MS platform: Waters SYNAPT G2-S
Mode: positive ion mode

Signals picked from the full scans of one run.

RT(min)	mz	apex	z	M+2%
8.49	211.060	9.2e2	-	-
8.54	277.103	1.8e3	-	-
8.56	213.105	1.1e3	-	-
8.56	301.162	1.1e3	-	-
8.59	96.954	4.9e3	-	-
8.59	199.128	8.1e2	-	-
8.64	232.986	3.7e3	-	-
8.64	234.984	2.8e3	-	-
8.64	170.992	1.6e3	-	-
8.64	108.997	8.3e2	-	-
8.68	192.154	8.5e2	-	-
8.72	200.141	7.4e2	-	-
8.72	235.043	7.0e2	-	-
8.74	367.270	5.9e2	-	-
8.77	389.256	1.4e3	1	-
8.77	331.153	6.0e2	-	-
8.80	315.179	9.3e3	1	-
8.80	316.249	1.6e3	-	-
8.85	76.998	1.0e3	-	-
8.85	329.159	6.5e2	-	-
8.85	151.051	5.3e2	-	-
8.87	178.063	1.1e3	-	-
8.87	118.021	5.5e2	-	-
8.90	174.007	5.6e2	-	-
8.92	137.035	6.6e3	1	-
8.92	252.024	7.6e2	-	-
8.98	313.163	2.5e3	1	-
8.98	91.014	5.5e2	-	-
8.98	173.160	5.4e2	-	-
8.98	308.206	5.2e2	-	-
9.03	126.965	5.7e2	-	-
9.05	208.164	9.4e2	-	-
9.05	180.169	6.2e2	-	-
9.06	226.176	1.2e3	-	-
9.06	125.980	5.6e2	-	-
9.08	183.108	5.6e2	-	-
9.09	350.211	1.4e3	-	-
9.13	112.949	6.2e2	-	-
9.14	229.136	6.6e2	-	-
9.19	142.960	5.7e2	-	-
9.19	195.909	5.2e2	-	-
9.20	268.964	4.9e3	-	-
9.20	270.962	4.4e3	-	-
9.20	272.959	1.7e3	-	-
9.20	404.269	1.7e3	-	-
9.20	206.969	1.1e3	-	-
9.20	144.975	9.1e2	-	-
9.20	170.991	5.8e2	-	-
9.20	315.180	5.3e2	-	-
9.20	413.268	5.2e2	-	-
9.22	130.960	6.5e2	-	-
9.22	225.041	5.1e2	-	-
9.29	317.051	7.8e2	-	-
9.32	316.294	1.2e5	-	-
9.32	316.961	3.8e4	-	-
9.32	316.666	2.3e4	-	-
9.32	317.111	1.7e4	-	-
9.32	316.532	9.8e3	-	-
9.32	144.096	6.2e3	1	-
9.32	330.265	5.9e3	-	-
9.32	669.467	2.8e3	-	-
9.32	733.441	1.8e3	-	-
9.32	447.200	1.4e3	-	-
9.32	318.134	8.1e2	-	-
9.32	461.177	8.0e2	-	-
9.32	95.078	7.7e2	-	-
9.32	317.904	5.7e2	-	-
9.35	317.253	1.3e6	1	1
9.35	316.324	3.2e5	1	-
9.35	257.173	1.1e5	1	2
9.35	631.509	8.7e4	1	-
9.35	85.021	4.9e4	1	-
9.35	653.492	2.3e4	1	6
9.35	969.758	1.9e4	-	-
9.35	338.232	1.2e4	-	-
9.35	279.156	9.7e3	1	-
9.35	155.137	9.3e3	-	-
9.35	316.820	6.4e3	-	-
9.35	316.595	4.5e3	-	-
9.35	400.206	3.5e3	1	-
9.35	60.073	2.6e3	-	-
9.35	316.637	2.2e3	-	-
9.35	659.972	2.1e3	-	-
9.35	715.464	2.1e3	-	-
9.35	317.847	1.7e3	-	-
9.35	316.749	1.7e3	-	-
9.35	317.690	1.4e3	-	-
9.35	317.827	1.4e3	-	-
9.35	316.576	6.4e2	-	-
9.39	373.221	9.0e2	-	-
9.39	316.925	7.5e2	-	-
9.42	345.089	1.8e4	1	-
9.42	213.142	1.3e4	-	-
9.42	316.276	2.9e3	-	-
9.42	354.207	1.9e3	1	-
9.42	295.130	9.9e2	-	-
9.51	105.027	1.4e3	-	-
9.54	261.108	2.9e4	1	-
9.54	163.070	2.6e3	-	-
9.54	229.138	7.7e2	-	-
9.54	277.082	7.4e2	-	-
9.57	308.207	8.0e2	-	-
9.57	233.074	5.1e2	-	-
9.60	239.086	1.0e3	-	-
9.60	217.101	1.0e3	-	-
9.60	233.112	6.1e2	-	-
9.63	227.123	7.9e2	-	-
9.63	243.157	7.7e2	-	-
9.68	283.151	1.4e3	1	-
9.70	250.175	3.0e3	1	-
9.70	228.192	6.9e2	-	-
9.72	330.265	1.9e3	-	-
9.74	192.134	2.7e3	-	-
9.74	284.237	6.8e2	-	-
9.77	233.076	5.2e2	-	-
9.79	181.117	1.1e3	-	-
9.81	259.092	1.9e3	-	-
9.81	365.171	7.5e2	-	-
9.81	297.217	6.2e2	-	-
9.81	184.880	5.7e2	-	-
9.85	381.256	5.2e3	1	4
9.85	240.229	4.4e3	-	-
9.85	365.282	2.8e3	-	-
9.90	301.075	8.0e2	-	-
9.92	249.182	2.3e3	-	-
9.92	289.177	1.8e3	-	-
9.92	231.171	6.3e2	-	-
9.92	267.193	5.6e2	-	-
9.92	183.108	5.6e2	-	-
9.95	158.148	5.8e3	1	-
9.98	325.214	1.8e3	1	-
9.98	365.208	1.8e3	1	-
10.01	225.145	8.9e2	-	-
10.01	381.194	5.3e2	-	-
10.03	288.289	4.9e3	-	-
10.03	214.249	2.5e3	-	-
10.06	172.164	3.9e3	-	-
10.06	271.186	3.1e3	-	-
10.06	244.261	3.1e3	-	-
10.06	171.143	6.8e2	-	-
10.12	291.156	6.1e2	-	-
10.15	105.063	2.3e3	-	-
10.15	255.155	2.0e3	-	-
10.15	388.188	1.3e3	-	-
10.18	299.184	2.1e3	-	-
10.18	171.132	1.1e3	-	-
10.21	373.190	1.2e3	-	-
10.24	411.148	1.2e3	-	-
10.24	395.172	1.0e3	-	-
10.24	301.075	8.2e2	-	-
10.26	217.102	7.2e2	-	-
10.26	341.122	6.0e2	-	-
10.31	358.299	1.4e4	-	-
10.31	163.033	1.8e3	-	-
10.31	121.022	9.6e2	-	-
10.34	245.076	6.6e3	-	-
10.34	149.017	6.3e3	-	-
10.34	209.150	1.4e3	-	-
10.37	267.155	9.1e2	-	-
10.37	351.259	6.8e2	1	-
10.39	269.172	9.6e2	-	-
10.39	419.180	7.1e2	-	-
10.39	231.171	6.8e2	-	-
10.39	299.182	6.6e2	-	-
10.42	376.264	1.3e4	-	-
10.42	174.987	4.0e3	-	-
10.42	348.993	3.6e3	-	-
10.42	98.977	3.6e3	-	-
10.42	250.998	3.6e3	-	-
10.42	329.008	1.8e3	-	-
10.42	327.010	1.8e3	-	-
10.42	352.987	1.2e3	-	-
10.45	350.990	4.0e3	-	-
10.45	252.995	2.4e3	-	-
10.45	476.178	2.0e3	-	-
10.45	460.204	1.7e3	-	-
10.45	769.333	1.2e3	1	-
10.45	785.303	8.7e2	1	-
10.45	249.182	7.5e2	-	-
10.48	350.257	2.1e3	-	-
10.53	252.120	1.3e3	-	-
10.53	87.998	5.4e2	-	-
10.56	214.122	2.8e3	-	-
10.56	579.375	6.7e2	-	-
10.56	137.958	5.4e2	-	-
10.59	311.185	5.5e2	-	-
10.62	97.962	1.9e3	-	-
10.62	99.505	9.1e2	-	-
10.62	507.212	6.8e2	-	-
10.62	228.265	5.6e2	-	-
10.66	329.231	1.9e3	-	-
10.66	194.113	7.7e2	-	-
10.66	189.159	5.8e2	-	-
10.69	304.300	2.6e3	-	-
10.69	268.263	2.0e3	-	-
10.69	393.313	1.6e3	-	-
10.74	258.278	1.3e3	-	-
10.74	272.293	1.2e3	-	-
10.76	209.186	2.2e3	-	-
10.76	239.088	9.8e2	-	-
